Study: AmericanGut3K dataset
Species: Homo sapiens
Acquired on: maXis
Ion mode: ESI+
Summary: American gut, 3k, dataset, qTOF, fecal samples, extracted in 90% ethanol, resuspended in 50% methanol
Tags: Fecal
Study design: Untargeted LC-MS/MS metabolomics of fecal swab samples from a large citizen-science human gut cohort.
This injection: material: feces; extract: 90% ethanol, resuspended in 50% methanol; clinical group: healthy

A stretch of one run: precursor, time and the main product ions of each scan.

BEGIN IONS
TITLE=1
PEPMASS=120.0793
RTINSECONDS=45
78.9821 9
96.9941 15
103.0545 12
117.0039 13
120.0806 100
END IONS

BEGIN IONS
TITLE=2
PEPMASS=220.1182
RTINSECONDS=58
85.0630 8
90.0541 17
98.0225 12
124.0742 7
142.0877 9
152.9296 8
172.9531 7
178.1244 9
184.1032 10
196.9436 9
202.1010 8
202.9497 14
207.0863 8
220.1193 100
END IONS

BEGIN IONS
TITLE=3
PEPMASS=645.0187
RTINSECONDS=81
329.0739 27
472.8342 22
517.0740 35
526.1720 22
526.6781 31
540.0281 46
548.6257 21
565.0235 22
565.1391 62
566.8101 47
606.9098 35
608.9208 18
645.0106 100
END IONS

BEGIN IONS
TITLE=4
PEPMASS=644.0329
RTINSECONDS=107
338.8709 36
427.8188 36
438.3803 44
482.1435 36
494.3525 33
521.9582 31
546.4185 46
557.0524 47
574.2729 36
583.7650 56
586.1080 32
622.0441 56
641.0096 100
641.5174 71
END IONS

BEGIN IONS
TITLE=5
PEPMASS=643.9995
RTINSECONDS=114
216.8934 39
364.9243 37
403.1460 32
471.8082 40
526.8069 64
534.7900 33
566.0343 36
593.8745 35
602.0392 50
605.3289 28
611.0292 29
622.0863 28
635.9936 29
640.9979 100
END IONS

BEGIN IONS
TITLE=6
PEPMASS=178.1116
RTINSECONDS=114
91.0528 44
101.9640 15
119.0483 100
132.0002 13
149.0160 22
152.9499 22
154.9332 17
155.9701 19
159.9638 12
167.0215 13
169.0031 18
172.9517 11
END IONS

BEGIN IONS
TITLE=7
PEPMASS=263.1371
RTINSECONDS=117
166.9855 3
199.1095 3
200.0833 4
261.1305 100
263.1346 30
END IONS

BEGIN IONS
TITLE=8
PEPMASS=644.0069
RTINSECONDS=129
181.9957 8
288.9184 7
307.0265 8
339.2220 9
380.9553 9
458.8736 10
480.8689 7
521.1570 8
602.0238 18
613.2596 10
640.8358 7
641.0023 24
641.2019 10
644.0049 100
END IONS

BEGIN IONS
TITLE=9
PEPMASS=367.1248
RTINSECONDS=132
115.9543 7
135.0940 6
145.0101 6
179.0200 9
233.0715 11
250.7809 7
251.0838 10
262.0027 8
277.0947 19
321.0850 13
321.1222 100
322.1234 19
363.2289 6
365.1769 6
END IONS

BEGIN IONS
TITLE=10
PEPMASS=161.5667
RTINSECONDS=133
84.9595 12
105.0345 11
113.9599 12
115.0744 13
117.0569 15
118.0640 12
124.9953 20
126.0422 65
135.0529 15
137.0090 14
139.0500 100
145.0168 15
148.0600 20
155.0843 27
END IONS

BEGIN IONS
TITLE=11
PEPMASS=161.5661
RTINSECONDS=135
126.0447 100
133.9671 25
137.9596 21
139.0496 89
145.0187 22
147.0507 31
148.0578 53
153.9711 30
END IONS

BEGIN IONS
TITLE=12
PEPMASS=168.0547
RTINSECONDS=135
84.9619 11
111.0220 8
125.9842 15
126.0432 6
126.9237 5
139.0514 16
142.0382 10
145.0539 4
146.0415 10
163.0289 7
168.0550 100
END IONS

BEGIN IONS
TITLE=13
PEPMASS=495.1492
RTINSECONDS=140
125.0582 4
168.1498 6
278.8121 5
295.1164 5
316.2000 4
340.4072 5
375.1961 10
376.1946 7
410.0012 5
456.0289 5
459.1787 5
492.2307 5
493.2530 5
495.1477 100
END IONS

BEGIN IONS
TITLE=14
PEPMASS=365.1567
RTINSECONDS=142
305.1584 13
363.1621 100
365.1573 38
END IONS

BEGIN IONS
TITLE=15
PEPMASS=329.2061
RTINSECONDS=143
89.0592 93
90.0629 7
133.0852 100
134.0887 6
177.1115 39
178.1157 7
221.1366 6
239.1476 6
283.1738 8
327.2017 96
END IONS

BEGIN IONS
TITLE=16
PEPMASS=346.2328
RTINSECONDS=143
89.0591 43
133.0855 44
134.0878 6
177.1115 23
178.1143 4
221.1368 5
239.1492 5
283.1733 4
327.2010 100
328.2043 33
329.2046 5
344.2285 5
END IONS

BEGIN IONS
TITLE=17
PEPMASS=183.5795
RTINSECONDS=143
100.9873 7
109.0698 7
115.9801 20
116.9625 8
118.0736 10
126.0443 14
139.0515 25
141.9589 16
148.0579 32
159.9677 34
161.0653 100
161.9744 8
163.0259 29
177.0479 8
END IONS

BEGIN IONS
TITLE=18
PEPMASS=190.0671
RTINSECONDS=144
75.0651 6
84.9594 4
100.9907 5
139.0513 6
146.0374 6
152.0564 6
155.0471 5
155.9688 5
161.0685 20
162.0597 6
166.9811 5
167.9780 4
184.1243 6
190.0664 100
END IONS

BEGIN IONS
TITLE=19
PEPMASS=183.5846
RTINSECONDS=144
100.9874 8
119.0577 8
124.1105 6
126.0454 9
131.0020 6
139.0475 22
141.9578 18
145.0110 10
148.0573 7
159.9665 37
161.0649 100
162.0643 8
171.0321 8
181.0413 7
END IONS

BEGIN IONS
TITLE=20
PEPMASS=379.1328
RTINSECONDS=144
147.1859 5
207.0555 6
231.0826 3
233.0664 9
237.1153 4
243.0212 3
247.0817 4
319.1367 17
321.1356 5
322.1202 4
331.8275 4
377.1414 100
379.1313 64
END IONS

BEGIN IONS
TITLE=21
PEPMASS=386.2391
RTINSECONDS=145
87.0392 35
101.9941 25
103.0390 27
107.8986 28
149.1288 39
164.1466 35
297.1336 25
305.2345 33
327.2059 34
353.3732 29
367.2258 31
368.8457 29
384.0901 25
386.2404 100
END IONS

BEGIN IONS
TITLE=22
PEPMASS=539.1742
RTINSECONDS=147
147.1162 4
166.0871 4
208.0537 3
287.1175 5
309.1339 4
327.7510 5
363.8695 4
382.1110 4
384.8529 4
411.0891 4
419.2222 10
437.2405 6
483.1212 4
539.1734 100
END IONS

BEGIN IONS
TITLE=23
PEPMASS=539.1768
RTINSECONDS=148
148.0627 7
153.0351 10
181.9328 6
225.8442 6
320.0887 7
328.1218 7
371.1685 8
384.0512 7
419.2240 11
468.0341 8
477.1936 6
497.6917 8
524.2645 8
539.1780 100
END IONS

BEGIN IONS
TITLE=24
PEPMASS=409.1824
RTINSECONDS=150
185.0483 2
187.0507 2
209.0067 2
228.0478 2
231.1218 2
265.0647 2
277.1060 2
321.0836 2
341.2191 2
359.2499 3
363.1548 2
377.1482 2
407.1867 39
409.1830 100
END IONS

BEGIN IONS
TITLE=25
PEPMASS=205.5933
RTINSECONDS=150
101.0454 7
126.0419 16
140.0559 11
145.0170 19
148.0522 9
149.0570 6
161.0649 90
162.8169 7
163.0293 29
171.0296 7
183.0783 100
183.8284 7
185.0722 7
189.0415 43
END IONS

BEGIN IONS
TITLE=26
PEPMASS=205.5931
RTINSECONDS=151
139.0506 24
140.8506 5
145.0176 16
147.0536 5
148.0571 10
161.0348 6
161.0633 61
162.0596 5
163.0278 28
181.0394 11
182.0162 6
183.0769 100
189.0428 17
196.0809 6
END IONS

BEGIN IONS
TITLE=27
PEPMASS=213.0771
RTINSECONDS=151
74.9285 14
108.0340 12
138.0306 14
145.0215 12
146.0420 15
147.0401 20
160.0518 23
161.0624 42
168.0530 12
169.0435 17
182.0609 15
183.0804 12
205.0156 15
213.0744 100
END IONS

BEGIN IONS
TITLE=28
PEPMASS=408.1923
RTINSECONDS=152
349.1830 46
350.1893 9
408.1916 100
END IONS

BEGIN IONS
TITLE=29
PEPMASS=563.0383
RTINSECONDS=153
293.0137 100
294.0142 10
295.0160 4
363.0050 3
481.2663 21
END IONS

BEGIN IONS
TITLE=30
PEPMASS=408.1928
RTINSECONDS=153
156.0126 4
349.1825 59
350.1859 9
408.1935 100
END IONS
